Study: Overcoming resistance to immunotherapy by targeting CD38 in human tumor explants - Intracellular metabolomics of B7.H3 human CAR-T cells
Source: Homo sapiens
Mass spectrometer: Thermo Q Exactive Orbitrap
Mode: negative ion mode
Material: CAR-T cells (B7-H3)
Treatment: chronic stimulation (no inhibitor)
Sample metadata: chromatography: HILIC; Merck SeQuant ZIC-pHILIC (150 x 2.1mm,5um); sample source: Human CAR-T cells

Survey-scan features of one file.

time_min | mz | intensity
7.04 | 335.061 | 2.2e6
7.04 | 124.988 | 1.7e6
7.04 | 89.024 | 1.6e6
7.06 | 172.025 | 7.8e6
7.06 | 277.056 | 2.0e6
7.06 | 142.014 | 1.8e6
7.08 | 94.980 | 8.5e6
7.12 | 200.020 | 2.0e7
7.12 | 75.009 | 5.4e6
7.12 | 159.010 | 2.7e6
7.13 | 175.024 | 2.1e6
7.15 | 122.085 | 7.8e6
7.15 | 275.040 | 3.4e6
7.15 | 116.071 | 1.7e6
7.17 | 94.980 | 1.4e7
7.17 | 166.054 | 1.5e6
7.19 | 229.082 | 6.0e6
7.19 | 161.009 | 2.2e6
7.25 | 94.980 | 1.5e7
7.29 | 191.019 | 1.5e7
7.29 | 233.030 | 1.3e7
7.29 | 115.003 | 9.8e6
7.29 | 181.025 | 9.7e6
7.29 | 86.025 | 2.3e6
7.31 | 129.019 | 1.1e7
7.31 | 372.970 | 2.5e6
7.31 | 294.993 | 2.2e6
7.39 | 120.070 | 5.2e6
7.39 | 114.056 | 1.9e6
7.41 | 94.980 | 1.5e7
7.46 | 255.062 | 9.1e6
7.46 | 305.051 | 8.9e6
7.46 | 153.067 | 2.8e6
7.46 | 183.077 | 2.1e6
7.46 | 172.958 | 2.0e6
7.50 | 245.077 | 2.4e6
7.52 | 275.040 | 2.5e6
7.56 | 215.019 | 2.3e6
7.56 | 443.012 | 1.6e6
7.56 | 182.093 | 1.6e6
7.58 | 261.061 | 3.3e7
7.58 | 171.030 | 6.0e6
7.58 | 365.035 | 2.2e6
7.60 | 190.093 | 1.2e7
7.60 | 105.019 | 1.1e7
7.60 | 217.035 | 2.6e6
7.60 | 180.066 | 1.6e6
7.62 | 259.045 | 1.7e6
7.66 | 375.074 | 5.6e6
7.68 | 105.019 | 1.5e7
7.68 | 219.031 | 7.9e6
7.68 | 218.035 | 2.0e6
7.68 | 208.993 | 1.6e6
7.68 | 233.047 | 1.6e6
7.69 | 94.980 | 1.5e7
7.69 | 214.035 | 4.6e6
7.81 | 170.996 | 1.6e6
7.83 | 233.030 | 1.9e6
7.87 | 187.024 | 2.5e6
7.87 | 469.100 | 2.3e6
7.89 | 190.035 | 1.1e7
7.99 | 272.088 | 1.7e6
8.02 | 127.003 | 5.8e7
8.02 | 170.993 | 4.6e7
8.02 | 130.014 | 9.0e6
8.04 | 327.047 | 2.6e6
8.14 | 202.035 | 2.7e6
8.16 | 135.030 | 1.8e6
8.22 | 103.003 | 1.2e7
8.24 | 345.026 | 2.7e6
8.24 | 363.037 | 2.0e6
8.24 | 344.975 | 1.8e6
8.28 | 201.051 | 4.5e6
8.31 | 335.042 | 1.0e8
8.31 | 334.046 | 2.6e7
8.31 | 178.072 | 2.5e6
8.31 | 291.052 | 1.7e6
8.33 | 94.980 | 1.8e7
8.35 | 337.058 | 4.4e7
8.35 | 336.061 | 1.1e7
8.35 | 269.013 | 1.6e6
8.37 | 339.073 | 8.4e6
8.37 | 338.076 | 1.8e6
8.39 | 163.024 | 1.5e8
8.39 | 165.040 | 1.5e8
8.39 | 309.063 | 5.4e7
8.39 | 103.003 | 3.4e7
8.39 | 308.066 | 1.3e7
8.39 | 327.056 | 3.8e6
8.39 | 349.038 | 3.4e6
8.39 | 351.054 | 2.0e6
8.39 | 329.072 | 1.9e6
8.41 | 321.043 | 2.3e6
8.41 | 75.009 | 2.0e6
8.41 | 341.018 | 2.0e6
8.41 | 313.023 | 1.5e6
8.43 | 135.030 | 3.1e8
8.43 | 279.052 | 1.5e8
8.43 | 278.056 | 3.5e7
8.43 | 96.969 | 3.4e6
8.47 | 103.003 | 2.8e7
8.47 | 197.807 | 2.5e6
8.47 | 192.988 | 1.5e6
8.49 | 239.003 | 4.2e6
8.49 | 98.967 | 3.3e6
8.51 | 307.047 | 1.5e8
8.51 | 306.051 | 4.0e7
8.51 | 263.057 | 5.9e6
8.53 | 115.003 | 6.5e6
8.53 | 242.066 | 4.9e6
8.53 | 202.035 | 3.9e6
8.53 | 133.014 | 2.5e6
8.54 | 87.009 | 3.2e6
8.54 | 266.998 | 2.8e6
8.54 | 281.050 | 1.8e6
8.54 | 134.894 | 1.8e6
8.58 | 96.970 | 1.9e7
8.58 | 309.045 | 6.5e6
8.58 | 334.058 | 5.5e6
8.58 | 289.037 | 2.8e6
8.60 | 362.053 | 1.0e7
8.60 | 317.032 | 3.5e6
8.60 | 361.057 | 2.4e6
8.60 | 351.037 | 2.3e6
8.60 | 145.060 | 1.6e6
8.62 | 145.008 | 7.8e6
8.62 | 88.040 | 6.5e6
8.62 | 291.035 | 4.9e6
8.62 | 145.022 | 3.7e6
8.64 | 115.003 | 4.0e7
8.64 | 180.991 | 1.4e7
8.64 | 161.009 | 1.0e7
8.64 | 92.928 | 5.3e6
8.64 | 247.994 | 2.2e6
8.64 | 198.982 | 1.6e6
8.66 | 145.014 | 1.3e9
8.66 | 214.996 | 1.7e7
8.66 | 88.004 | 8.3e6
8.66 | 87.009 | 8.1e6
8.66 | 363.037 | 5.8e6
8.66 | 144.006 | 5.0e6
8.66 | 196.985 | 4.1e6
8.66 | 337.041 | 2.6e6
8.66 | 222.991 | 2.5e6
8.66 | 381.078 | 2.4e6
8.66 | 245.077 | 1.9e6
8.68 | 98.967 | 8.5e6
8.68 | 390.048 | 7.5e6
8.68 | 71.014 | 4.7e6
8.68 | 85.029 | 2.3e6
8.68 | 389.052 | 1.6e6
8.70 | 94.925 | 6.3e6
8.70 | 142.998 | 5.0e6
8.70 | 99.009 | 4.8e6
8.70 | 391.032 | 4.1e6
8.72 | 190.035 | 1.6e8
8.72 | 191.019 | 2.8e7
8.72 | 88.004 | 9.8e6
8.72 | 160.025 | 9.7e6
8.72 | 219.050 | 7.0e6
8.72 | 226.012 | 3.2e6
8.72 | 105.019 | 2.6e6
8.72 | 101.024 | 2.3e6
8.72 | 100.040 | 1.8e6
8.72 | 189.051 | 1.5e6
8.74 | 129.019 | 5.0e7
8.74 | 96.970 | 2.3e7
8.74 | 88.040 | 1.3e7
8.74 | 118.051 | 5.1e6
8.74 | 294.009 | 4.7e6
8.74 | 134.046 | 3.4e6
8.74 | 198.954 | 3.1e6
8.74 | 383.046 | 1.6e6
8.76 | 215.032 | 1.7e7
8.76 | 208.934 | 6.6e6
8.76 | 210.931 | 2.9e6
8.76 | 330.918 | 2.4e6
8.76 | 294.993 | 2.0e6
8.76 | 312.908 | 1.5e6
8.77 | 173.009 | 1.8e7
8.77 | 147.029 | 3.5e6
8.77 | 123.061 | 2.6e6
8.77 | 323.061 | 2.3e6
8.77 | 285.025 | 1.9e6
8.77 | 390.981 | 1.5e6
8.79 | 226.996 | 1.6e7
8.79 | 174.040 | 8.5e6
8.79 | 111.008 | 1.9e6
8.79 | 187.024 | 1.9e6
8.79 | 305.051 | 1.6e6
8.79 | 291.072 | 1.5e6
8.81 | 231.062 | 8.7e6
8.81 | 217.035 | 3.2e6
8.81 | 231.051 | 1.5e6
8.83 | 292.072 | 4.1e6
8.85 | 242.079 | 4.0e6
8.85 | 197.807 | 2.0e6
8.85 | 195.810 | 1.7e6
8.87 | 163.073 | 6.4e6
8.87 | 98.967 | 3.5e6
8.87 | 439.148 | 1.9e6
8.89 | 171.006 | 7.4e6
8.89 | 256.095 | 2.3e6
8.89 | 197.022 | 1.7e6
8.91 | 337.058 | 9.8e6
8.91 | 365.053 | 6.3e6
8.91 | 318.095 | 5.3e6
8.91 | 364.056 | 1.9e6
8.93 | 309.063 | 4.0e6
8.93 | 336.062 | 2.4e6
8.95 | 422.143 | 1.5e6
8.97 | 165.040 | 3.5e8
8.97 | 331.088 | 3.1e6
8.99 | 339.074 | 2.6e8
8.99 | 338.077 | 6.4e7
8.99 | 353.070 | 5.3e6
9.00 | 187.022 | 3.4e6
9.00 | 165.046 | 1.6e6
9.02 | 94.980 | 1.8e7
9.02 | 269.013 | 6.4e6
9.04 | 353.053 | 3.6e6
9.04 | 307.047 | 2.0e6
9.08 | 353.089 | 1.5e6
9.08 | 100.985 | 1.5e6
9.10 | 226.996 | 1.6e6
9.12 | 343.041 | 3.5e6
9.12 | 346.991 | 2.7e6
9.12 | 235.045 | 1.5e6
9.28 | 115.003 | 3.9e6
9.29 | 145.062 | 7.4e6
9.29 | 101.024 | 3.2e6
9.29 | 119.035 | 2.0e6
9.31 | 662.102 | 1.7e6
9.33 | 367.051 | 1.3e7
9.37 | 124.007 | 2.8e7
9.37 | 115.003 | 8.8e6
9.41 | 359.042 | 2.2e7
9.41 | 174.017 | 7.2e6
9.41 | 375.037 | 4.1e6
9.41 | 300.039 | 1.9e6
9.43 | 175.024 | 3.8e8
9.43 | 351.056 | 1.1e7
9.43 | 317.032 | 7.1e6
9.43 | 358.046 | 5.7e6
9.43 | 278.998 | 3.3e6
9.43 | 316.035 | 1.8e6
9.45 | 421.096 | 5.8e6
9.45 | 373.039 | 1.5e6
9.51 | 362.036 | 6.7e6
9.51 | 114.019 | 3.9e6
9.53 | 186.004 | 1.5e7
9.55 | 261.072 | 4.6e6
9.64 | 273.025 | 5.0e6
9.68 | 243.014 | 1.7e7
9.70 | 306.076 | 6.7e6
9.70 | 309.080 | 4.0e6
9.70 | 171.030 | 2.5e6
9.72 | 94.980 | 1.6e7
9.76 | 219.051 | 1.6e6
9.78 | 214.048 | 5.1e6
9.86 | 146.046 | 5.9e7
9.86 | 152.059 | 1.0e7
9.86 | 128.035 | 7.3e6
9.86 | 102.056 | 3.0e6
9.86 | 168.027 | 2.7e6
9.86 | 315.081 | 2.0e6
9.86 | 247.045 | 1.6e6
9.87 | 174.040 | 1.3e7
10.03 | 132.030 | 1.6e7
10.03 | 137.040 | 1.1e7
10.07 | 75.009 | 4.2e6
10.09 | 171.006 | 1.1e7
10.09 | 426.022 | 3.1e6
10.09 | 160.025 | 2.9e6
10.11 | 435.078 | 6.6e6
10.11 | 319.078 | 1.6e6
10.13 | 94.980 | 1.8e7
10.15 | 337.106 | 5.9e6
10.17 | 277.056 | 8.3e6
10.20 | 94.980 | 1.9e7
10.20 | 268.030 | 2.3e6
10.22 | 351.102 | 2.6e6
10.26 | 164.056 | 5.5e7
10.26 | 186.038 | 2.3e6
10.28 | 364.069 | 3.4e6
10.28 | 89.024 | 2.2e6
10.30 | 117.019 | 2.2e6
10.30 | 606.074 | 1.7e6
10.34 | 382.079 | 1.6e6
10.36 | 99.009 | 2.6e6
10.36 | 85.029 | 1.7e6
10.38 | 87.009 | 1.2e7
10.42 | 85.029 | 2.6e6
10.45 | 152.980 | 1.9e6
10.47 | 428.056 | 2.4e6
10.49 | 99.009 | 4.5e6
10.49 | 294.993 | 2.2e6
10.51 | 191.019 | 8.5e7
10.51 | 147.030 | 5.6e7
10.51 | 409.043 | 5.4e7
10.51 | 391.032 | 4.1e7
10.51 | 94.980 | 2.0e7
10.51 | 401.057 | 1.4e7
10.51 | 408.046 | 1.3e7
10.51 | 390.036 | 1.1e7
10.51 | 111.008 | 8.1e6
10.51 | 85.029 | 3.0e6
10.51 | 423.039 | 1.7e6
10.53 | 129.019 | 4.6e7
10.53 | 209.030 | 2.0e7
10.53 | 427.053 | 1.8e7
10.53 | 87.009 | 1.6e7
10.53 | 383.046 | 1.4e7
10.53 | 101.024 | 1.3e7
10.53 | 419.067 | 5.8e6
10.53 | 426.057 | 4.9e6
10.53 | 165.040 | 4.8e6
10.53 | 245.030 | 1.9e6
10.57 | 425.037 | 3.5e6
10.59 | 407.027 | 6.1e6
10.59 | 247.030 | 3.2e6
10.59 | 85.029 | 3.0e6
10.59 | 163.024 | 2.9e6
10.59 | 207.014 | 2.7e6
10.59 | 406.031 | 1.8e6
10.59 | 75.009 | 1.6e6
10.67 | 372.970 | 1.5e6
10.73 | 103.003 | 2.3e6
10.75 | 94.980 | 1.9e7
10.78 | 128.035 | 7.0e6
10.78 | 172.025 | 3.4e6
10.78 | 86.025 | 1.6e6
10.84 | 105.019 | 1.1e7
10.88 | 133.014 | 1.3e7
10.88 | 115.003 | 1.6e6
10.90 | 179.056 | 1.3e7
10.92 | 273.072 | 2.7e6
10.94 | 345.057 | 3.1e6
10.94 | 527.956 | 2.1e6
10.94 | 142.998 | 1.9e6
10.96 | 505.988 | 7.1e6
10.96 | 263.475 | 1.5e6
11.04 | 319.030 | 2.3e6
11.04 | 245.030 | 1.9e6
11.06 | 75.009 | 2.2e6
11.08 | 272.041 | 1.7e6
11.10 | 407.027 | 2.3e6
11.12 | 393.011 | 4.3e6
11.14 | 136.033 | 1.0e7
11.16 | 228.996 | 2.0e6
11.17 | 307.047 | 1.5e6
11.19 | 423.022 | 2.5e8
11.19 | 135.030 | 2.4e8
11.19 | 422.026 | 6.2e7
11.19 | 207.014 | 5.5e7
11.19 | 437.018 | 4.4e6
11.19 | 351.037 | 2.9e6
11.19 | 456.992 | 1.9e6
11.19 | 459.000 | 1.9e6
11.19 | 379.032 | 1.6e6
11.21 | 94.980 | 2.2e7
11.21 | 157.011 | 1.6e6
11.23 | 415.036 | 2.8e6
11.31 | 156.030 | 5.4e6
11.31 | 310.988 | 3.8e6
11.35 | 239.003 | 2.1e6
11.41 | 388.965 | 2.7e6
11.43 | 94.980 | 1.8e7
11.56 | 204.999 | 2.4e6
11.60 | 335.006 | 2.3e6
11.62 | 118.998 | 9.2e6
11.62 | 300.949 | 1.6e6
11.62 | 178.982 | 1.5e6
11.66 | 94.980 | 1.8e7
11.66 | 201.004 | 4.3e6
11.66 | 149.009 | 2.6e6
11.74 | 172.958 | 3.4e6
11.76 | 191.019 | 1.5e6
11.84 | 313.004 | 1.6e7
11.84 | 88.988 | 7.6e6
11.84 | 390.981 | 5.1e6
11.84 | 312.007 | 3.9e6
11.86 | 165.040 | 6.3e6
11.86 | 209.030 | 3.4e6
11.92 | 161.045 | 6.2e6
11.92 | 113.024 | 3.7e6
11.92 | 125.024 | 3.2e6
11.96 | 307.011 | 4.2e6
11.96 | 617.153 | 2.2e6
11.98 | 88.988 | 1.3e8
11.98 | 220.939 | 2.4e7
11.98 | 94.980 | 1.9e7
11.98 | 298.916 | 1.7e7
11.98 | 148.954 | 5.9e6
11.98 | 282.956 | 4.6e6
11.98 | 209.976 | 4.5e6
11.98 | 376.894 | 3.8e6
11.98 | 132.995 | 2.6e6
11.98 | 110.970 | 2.1e6
11.98 | 204.979 | 2.1e6
